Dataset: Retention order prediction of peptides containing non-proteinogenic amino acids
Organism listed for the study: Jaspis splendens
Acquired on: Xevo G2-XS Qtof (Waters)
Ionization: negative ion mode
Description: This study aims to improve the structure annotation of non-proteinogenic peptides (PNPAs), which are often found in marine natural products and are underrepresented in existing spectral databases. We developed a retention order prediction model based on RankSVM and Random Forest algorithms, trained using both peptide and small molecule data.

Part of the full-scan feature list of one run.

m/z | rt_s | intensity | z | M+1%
255.065 | 335 | 1.4e3 | - | -
255.066 | 337 | 8.2e2 | - | -
491.098 | 340 | 7.2e2 | - | -
431.098 | 343 | 7.4e2 | 1 | 21
267.065 | 346 | 8.1e2 | - | -
116.929 | 347 | 8.0e2 | - | -
177.024 | 349 | 9.0e2 | - | -
177.018 | 350 | 1.5e3 | - | -
116.928 | 350 | 1.1e3 | - | -
345.094 | 351 | 2.1e3 | - | -
740.083 | 351 | 1.2e3 | - | -
397.001 | 351 | 6.9e2 | - | -
178.026 | 351 | 6.9e2 | - | -
299.047 | 351 | 8.0e2 | 1 | 13
135.046 | 351 | 9.0e2 | - | -
687.174 | 351 | 4.6e3 | - | -
343.083 | 351 | 6.9e4 | 1 | 19
341.066 | 351 | 3.0e3 | - | -
553.149 | 352 | 1.1e3 | - | -
281.047 | 352 | 8.7e2 | - | -
345.089 | 352 | 2.3e3 | - | -
688.176 | 352 | 1.9e3 | - | -
177.020 | 352 | 2.9e3 | - | -
133.030 | 352 | 1.4e3 | - | -
341.067 | 352 | 3.1e3 | - | -
116.927 | 352 | 8.2e2 | - | -
740.104 | 352 | 7.2e2 | - | -
135.044 | 352 | 8.7e2 | - | -
443.002 | 353 | 6.9e2 | - | -
179.035 | 353 | 6.1e3 | 1 | 11
441.993 | 353 | 8.8e2 | - | -
688.159 | 353 | 8.1e2 | 1 | 14
281.046 | 353 | 7.1e2 | - | -
553.133 | 353 | 1.8e3 | - | -
442.006 | 353 | 7.2e2 | - | -
116.928 | 354 | 8.5e2 | - | -
341.063 | 355 | 1.5e3 | - | -
553.148 | 355 | 1.2e3 | - | -
343.078 | 358 | 1.2e3 | - | -
373.093 | 362 | 1.1e3 | - | -
521.114 | 364 | 8.2e2 | - | -
256.068 | 367 | 8.8e2 | - | -
255.066 | 368 | 6.3e3 | 1 | 17
475.122 | 368 | 8.0e2 | - | -
133.070 | 368 | 1.3e3 | - | -
287.093 | 369 | 1.2e3 | - | -
177.056 | 369 | 1.2e4 | - | -
145.030 | 369 | 4.8e3 | - | -
117.034 | 369 | 2.4e3 | 1 | 8
438.059 | 369 | 1.3e3 | - | -
276.981 | 369 | 3.4e3 | - | -
178.059 | 369 | 1.4e3 | - | -
438.042 | 370 | 4.7e3 | 1 | 30
116.928 | 370 | 1.8e3 | - | -
475.124 | 370 | 1.1e3 | - | -
353.104 | 370 | 3.4e3 | 1 | 23
133.066 | 370 | 2.0e3 | - | -
299.046 | 370 | 1.3e3 | - | -
178.062 | 370 | 1.1e3 | - | -
295.961 | 370 | 7.2e2 | - | -
116.931 | 371 | 8.8e2 | - | -
521.109 | 376 | 2.3e3 | 1 | 29
519.097 | 376 | 1.1e3 | - | -
431.098 | 376 | 8.1e2 | - | -
519.091 | 378 | 7.3e2 | 1 | 47
519.101 | 378 | 1.0e3 | - | -
255.066 | 379 | 2.5e3 | 1 | 17
493.114 | 379 | 7.1e2 | - | -
116.926 | 380 | 8.6e2 | - | -
537.139 | 386 | 9.1e2 | - | -
537.153 | 388 | 7.9e2 | - | -
356.996 | 389 | 8.5e2 | - | -
355.997 | 390 | 2.0e3 | - | -
355.993 | 390 | 1.9e3 | - | -
258.078 | 390 | 9.0e2 | - | -
258.074 | 390 | 8.6e2 | - | -
511.143 | 391 | 2.3e3 | - | -
1076.201 | 391 | 1.4e3 | 1 | 88
255.067 | 391 | 5.7e5 | 1 | 16
135.009 | 391 | 2.3e4 | - | -
255.325 | 391 | 5.1e3 | - | -
119.050 | 391 | 3.4e3 | - | -
355.994 | 391 | 2.1e3 | - | -
91.019 | 391 | 1.9e3 | 1 | 9
255.354 | 391 | 1.3e3 | - | -
1076.218 | 391 | 8.3e2 | - | -
512.147 | 391 | 7.0e2 | 1 | 31
269.046 | 391 | 1.0e3 | - | -
257.072 | 391 | 1.2e4 | - | -
595.066 | 391 | 1.1e3 | - | -
511.138 | 392 | 2.1e3 | - | -
136.013 | 392 | 1.9e3 | - | -
354.992 | 392 | 6.7e3 | - | -
116.928 | 392 | 2.1e3 | - | -
136.011 | 392 | 1.1e3 | - | -
1076.210 | 393 | 9.6e2 | - | -
116.932 | 393 | 1.3e3 | - | -
356.993 | 393 | 9.3e2 | - | -
809.364 | 394 | 7.2e2 | 1 | 15
354.986 | 395 | 1.3e3 | - | -
256.076 | 399 | 1.4e3 | - | -
116.933 | 403 | 7.4e2 | - | -
401.103 | 404 | 2.1e3 | - | -
256.070 | 405 | 7.3e2 | - | -
255.067 | 417 | 1.7e3 | - | -
255.066 | 423 | 1.0e3 | - | -
717.174 | 424 | 8.1e2 | - | -
255.063 | 424 | 1.3e3 | - | -
255.066 | 424 | 1.1e3 | - | -
367.126 | 425 | 1.4e3 | - | -
116.926 | 425 | 8.8e2 | - | -
717.201 | 426 | 1.3e3 | - | -
717.187 | 426 | 1.9e3 | 1 | 47
717.176 | 426 | 1.6e3 | - | -
367.119 | 426 | 3.5e3 | - | -
368.124 | 427 | 7.9e2 | - | -
339.996 | 429 | 8.7e2 | - | -
340.004 | 429 | 1.3e3 | - | -
255.066 | 430 | 1.6e3 | - | -
810.122 | 430 | 1.3e3 | - | -
255.073 | 430 | 1.2e3 | - | -
606.016 | 430 | 8.4e2 | - | -
624.071 | 430 | 8.0e2 | - | -
1014.226 | 431 | 1.9e3 | - | -
299.045 | 431 | 1.0e3 | - | -
604.016 | 431 | 1.6e3 | - | -
241.081 | 431 | 9.2e2 | - | -
339.999 | 431 | 2.1e3 | - | -
811.124 | 431 | 7.2e2 | - | -
624.078 | 431 | 1.1e3 | - | -
258.088 | 431 | 8.4e2 | - | -
116.928 | 431 | 2.9e3 | - | -
819.150 | 431 | 2.1e3 | - | -
1013.225 | 431 | 7.2e3 | - | -
809.122 | 431 | 2.2e3 | - | -
790.157 | 431 | 8.5e2 | - | -
1012.222 | 431 | 9.3e3 | - | -
257.083 | 432 | 7.0e3 | 1 | 25
818.148 | 432 | 4.6e3 | - | -
562.075 | 432 | 4.9e3 | 1 | 38
239.072 | 432 | 4.6e4 | 1 | 16
213.093 | 432 | 1.8e3 | 1 | 15
810.126 | 432 | 1.3e3 | - | -
819.170 | 432 | 1.3e3 | - | -
340.000 | 432 | 2.7e3 | - | -
808.119 | 432 | 4.1e3 | - | -
338.998 | 432 | 6.9e3 | - | -
255.066 | 432 | 2.5e3 | - | -
258.082 | 432 | 9.8e2 | - | -
604.030 | 433 | 1.1e3 | 1 | 49
431.172 | 433 | 1.8e3 | - | -
810.130 | 433 | 7.6e2 | - | -
1013.236 | 433 | 8.5e2 | - | -
508.134 | 439 | 1.8e3 | - | -
255.068 | 439 | 7.9e2 | - | -
507.131 | 439 | 6.3e3 | - | -
508.138 | 441 | 1.1e3 | - | -
255.065 | 443 | 6.9e2 | - | -
116.931 | 444 | 1.3e3 | - | -
685.164 | 445 | 7.9e2 | - | -
116.930 | 445 | 1.0e3 | 1 | 10
255.070 | 447 | 7.3e2 | - | -
116.930 | 447 | 1.1e3 | - | -
685.160 | 448 | 8.7e2 | - | -
255.068 | 451 | 6.9e2 | - | -
116.928 | 455 | 1.5e3 | - | -
255.065 | 455 | 7.5e2 | - | -
116.924 | 461 | 8.1e2 | - | -
293.176 | 465 | 2.4e3 | - | -
236.104 | 465 | 9.6e2 | - | -
116.934 | 466 | 9.3e2 | - | -
401.104 | 476 | 7.6e3 | - | -
239.072 | 477 | 6.0e3 | - | -
402.108 | 477 | 1.9e3 | - | -
116.926 | 477 | 1.4e3 | - | -
240.074 | 477 | 1.1e3 | - | -
116.928 | 479 | 1.6e3 | - | -
401.096 | 481 | 1.8e3 | - | -
401.104 | 481 | 2.1e3 | - | -
116.927 | 487 | 1.4e3 | - | -
116.928 | 490 | 1.9e3 | - | -
116.932 | 491 | 1.0e3 | - | -
311.165 | 511 | 7.3e2 | 1 | 21
100.932 | 513 | 7.2e2 | - | -
311.169 | 513 | 1.4e3 | - | -
311.171 | 515 | 1.5e3 | - | -
116.925 | 519 | 1.0e3 | - | -
100.933 | 521 | 7.2e2 | - | -
116.935 | 522 | 8.9e2 | - | -
116.928 | 523 | 2.1e3 | - | -
311.169 | 529 | 2.2e3 | - | -
116.933 | 529 | 8.8e2 | - | -
311.165 | 536 | 1.8e3 | - | -
100.933 | 541 | 7.7e2 | - | -
311.173 | 543 | 1.8e3 | 1 | 19
311.179 | 544 | 1.3e3 | - | -
100.931 | 545 | 7.0e2 | - | -
100.934 | 548 | 7.7e2 | - | -
311.177 | 549 | 8.2e2 | - | -
311.169 | 550 | 1.5e3 | - | -
311.175 | 557 | 8.4e2 | - | -
311.168 | 558 | 1.0e3 | - | -
311.173 | 559 | 1.2e3 | - | -
311.176 | 561 | 7.1e2 | - | -
100.933 | 563 | 8.2e2 | - | -
401.101 | 564 | 1.7e3 | - | -
311.170 | 564 | 8.2e2 | - | -
100.931 | 564 | 7.7e2 | - | -
401.100 | 568 | 1.0e3 | - | -
401.101 | 569 | 1.0e3 | - | -
100.934 | 569 | 8.5e2 | 1 | 10
311.177 | 571 | 6.9e2 | - | -
311.168 | 574 | 8.2e2 | - | -
311.170 | 576 | 8.2e2 | - | -
100.934 | 580 | 8.9e2 | - | -
339.197 | 580 | 6.9e2 | - | -
100.933 | 584 | 9.1e2 | - | -
339.201 | 586 | 7.8e2 | - | -
339.196 | 589 | 7.3e2 | - | -
311.168 | 591 | 1.2e3 | - | -
311.168 | 591 | 8.6e2 | - | -
339.199 | 596 | 8.3e2 | - | -
339.199 | 601 | 7.6e2 | - | -
116.928 | 603 | 2.6e3 | 1 | 10
339.199 | 603 | 7.2e2 | - | -
339.201 | 603 | 8.1e2 | - | -
116.926 | 604 | 2.0e3 | - | -
116.933 | 604 | 1.4e3 | - | -
311.174 | 605 | 7.1e2 | - | -
100.936 | 607 | 8.9e2 | - | -
339.199 | 608 | 8.7e2 | - | -
339.202 | 611 | 7.9e2 | - | -
339.203 | 612 | 7.6e2 | - | -
100.937 | 615 | 9.5e2 | - | -
100.936 | 622 | 1.2e3 | - | -
100.933 | 625 | 1.2e3 | - | -
100.929 | 640 | 7.7e2 | - | -
100.936 | 644 | 1.2e3 | - | -
325.181 | 645 | 1.2e3 | 1 | 29
325.185 | 646 | 1.5e3 | - | -
200.857 | 650 | 7.1e2 | - | -
383.708 | 652 | 6.9e2 | - | -
200.862 | 652 | 6.9e2 | - | -
383.714 | 653 | 7.4e2 | - | -
116.928 | 654 | 6.4e3 | - | -
325.184 | 654 | 2.1e3 | - | -
117.929 | 654 | 9.0e2 | - | -
216.854 | 654 | 1.6e3 | - | -
144.922 | 657 | 7.7e2 | - | -
216.854 | 658 | 9.9e2 | - | -
216.850 | 659 | 7.3e2 | - | -
216.857 | 660 | 8.8e2 | - | -
199.852 | 661 | 7.6e2 | - | -
713.184 | 661 | 7.2e2 | - | -
201.856 | 662 | 7.3e2 | - | -
115.920 | 662 | 1.3e3 | - | -
144.923 | 662 | 8.7e2 | - | -
101.934 | 662 | 9.3e2 | - | -
184.865 | 662 | 7.4e2 | - | -
184.863 | 663 | 7.7e2 | 1 | 13
200.859 | 663 | 3.6e3 | - | -
99.926 | 664 | 1.0e3 | - | -
144.924 | 664 | 1.1e3 | - | -
101.932 | 665 | 7.7e2 | - | -
255.069 | 665 | 8.3e2 | - | -
255.064 | 666 | 7.6e2 | - | -
101.935 | 667 | 9.8e2 | - | -
485.077 | 667 | 8.2e2 | 1 | 28
201.858 | 667 | 7.5e2 | - | -
201.863 | 668 | 6.9e2 | - | -
255.066 | 668 | 7.6e2 | 1 | 20
255.065 | 669 | 7.9e2 | - | -
637.151 | 669 | 7.2e2 | - | -
101.935 | 671 | 8.8e2 | 1 | 11
255.064 | 673 | 8.5e2 | - | -
255.067 | 673 | 8.1e2 | - | -
116.932 | 673 | 8.8e2 | - | -
115.920 | 674 | 1.1e3 | - | -
255.069 | 674 | 7.6e2 | - | -
184.862 | 676 | 7.8e2 | - | -
99.926 | 678 | 8.9e2 | - | -
184.867 | 678 | 7.1e2 | - | -
144.926 | 678 | 8.8e2 | - | -
101.935 | 679 | 9.2e2 | - | -
255.065 | 679 | 7.0e2 | - | -
144.921 | 680 | 9.6e2 | - | -
144.923 | 681 | 1.0e3 | - | -
99.927 | 682 | 1.1e3 | - | -
115.920 | 684 | 1.5e3 | - | -
144.924 | 684 | 1.5e3 | - | -
101.933 | 684 | 1.2e3 | - | -
100.933 | 685 | 8.4e3 | - | -
200.859 | 685 | 5.2e3 | - | -
201.858 | 685 | 1.4e3 | - | -
255.066 | 685 | 9.7e2 | - | -
184.865 | 685 | 7.3e2 | - | -
201.863 | 688 | 9.6e2 | - | -
99.925 | 690 | 1.1e3 | - | -
101.932 | 690 | 1.0e3 | - | -
144.921 | 692 | 9.8e2 | - | -
255.066 | 694 | 7.6e2 | - | -
101.933 | 694 | 1.0e3 | - | -
116.928 | 695 | 1.9e3 | - | -
144.920 | 695 | 9.4e2 | - | -
116.930 | 695 | 1.6e3 | - | -
99.928 | 696 | 8.6e2 | - | -
184.863 | 696 | 8.2e2 | - | -
201.858 | 697 | 9.9e2 | - | -
101.932 | 697 | 9.2e2 | - | -
199.854 | 698 | 7.1e2 | - | -
144.923 | 698 | 1.1e3 | - | -
116.924 | 700 | 1.2e3 | - | -
144.926 | 701 | 1.1e3 | - | -
116.933 | 702 | 8.6e2 | - | -
201.859 | 705 | 9.2e2 | - | -
101.936 | 705 | 8.9e2 | - | -
116.925 | 705 | 1.6e3 | - | -
99.926 | 706 | 1.1e3 | - | -
184.862 | 707 | 8.2e2 | - | -
115.926 | 707 | 7.0e2 | - | -
201.859 | 708 | 1.1e3 | - | -
144.923 | 709 | 1.2e3 | - | -
184.869 | 709 | 9.2e2 | - | -
101.933 | 709 | 1.1e3 | - | -
184.864 | 710 | 7.1e2 | - | -
201.858 | 711 | 1.1e3 | - | -
101.936 | 713 | 9.5e2 | - | -
325.186 | 714 | 7.3e2 | - | -
144.924 | 715 | 1.2e3 | - | -
101.935 | 715 | 1.1e3 | - | -
325.187 | 715 | 8.0e2 | - | -
101.931 | 716 | 9.2e2 | - | -
325.185 | 719 | 8.4e2 | - | -
201.858 | 719 | 7.8e2 | - | -
116.928 | 720 | 1.8e3 | 1 | 7
115.921 | 721 | 1.5e3 | - | -
144.924 | 721 | 1.2e3 | - | -
325.189 | 721 | 1.3e3 | - | -
101.933 | 721 | 1.0e3 | - | -
144.926 | 723 | 9.5e2 | - | -
101.933 | 724 | 1.0e3 | - | -
325.184 | 724 | 1.0e3 | - | -
116.929 | 724 | 1.7e3 | - | -
201.858 | 724 | 7.8e2 | - | -
201.864 | 725 | 7.4e2 | - | -
99.929 | 726 | 8.5e2 | - | -
255.067 | 727 | 7.5e2 | 1 | 15
325.185 | 727 | 9.7e2 | - | -
144.925 | 729 | 9.6e2 | - | -
115.920 | 729 | 1.3e3 | - | -
144.930 | 729 | 7.1e2 | - | -
115.924 | 729 | 8.0e2 | - | -
325.184 | 731 | 1.4e3 | - | -
115.924 | 731 | 1.3e3 | - | -
325.181 | 733 | 1.1e3 | - | -
325.186 | 736 | 1.3e3 | 1 | 23
201.857 | 736 | 6.9e2 | - | -
116.934 | 738 | 9.1e2 | - | -
184.865 | 739 | 7.0e2 | - | -
144.923 | 740 | 1.1e3 | - | -
201.859 | 740 | 8.9e2 | - | -
325.189 | 741 | 1.3e3 | - | -
201.859 | 743 | 7.2e2 | - | -
115.923 | 746 | 9.9e2 | - | -
144.924 | 746 | 1.0e3 | - | -
144.924 | 747 | 1.0e3 | - | -
201.857 | 750 | 7.9e2 | 1 | 17
144.922 | 751 | 9.3e2 | - | -
99.926 | 752 | 7.8e2 | - | -
201.859 | 752 | 6.9e2 | - | -
325.181 | 755 | 1.3e3 | - | -
101.930 | 758 | 7.7e2 | - | -
116.934 | 759 | 8.2e2 | - | -
199.850 | 759 | 7.2e2 | - | -
144.924 | 759 | 1.2e3 | - | -
101.934 | 759 | 1.2e3 | - | -
325.199 | 759 | 7.9e2 | - | -
115.920 | 760 | 1.2e3 | - | -
325.184 | 760 | 2.1e3 | - | -
184.865 | 761 | 7.4e2 | - | -
325.177 | 761 | 1.1e3 | - | -
201.860 | 762 | 9.1e2 | - | -
115.921 | 764 | 1.2e3 | - | -
99.926 | 765 | 9.2e2 | - | -
201.858 | 765 | 7.1e2 | - | -
101.934 | 765 | 8.4e2 | - | -
201.853 | 765 | 7.4e2 | - | -
199.853 | 765 | 7.7e2 | - | -
144.922 | 766 | 1.1e3 | - | -
339.199 | 767 | 2.4e3 | 1 | 14
325.185 | 767 | 8.9e3 | 1 | 19
344.864 | 767 | 2.4e3 | 1 | 20
297.155 | 767 | 1.2e3 | - | -
299.042 | 767 | 8.1e2 | - | -
157.931 | 767 | 7.6e2 | - | -
187.941 | 767 | 2.0e3 | 1 | 18
231.934 | 767 | 1.1e3 | - | -
129.936 | 767 | 9.0e2 | - | -
217.882 | 768 | 7.3e2 | - | -
146.924 | 768 | 9.4e2 | - | -
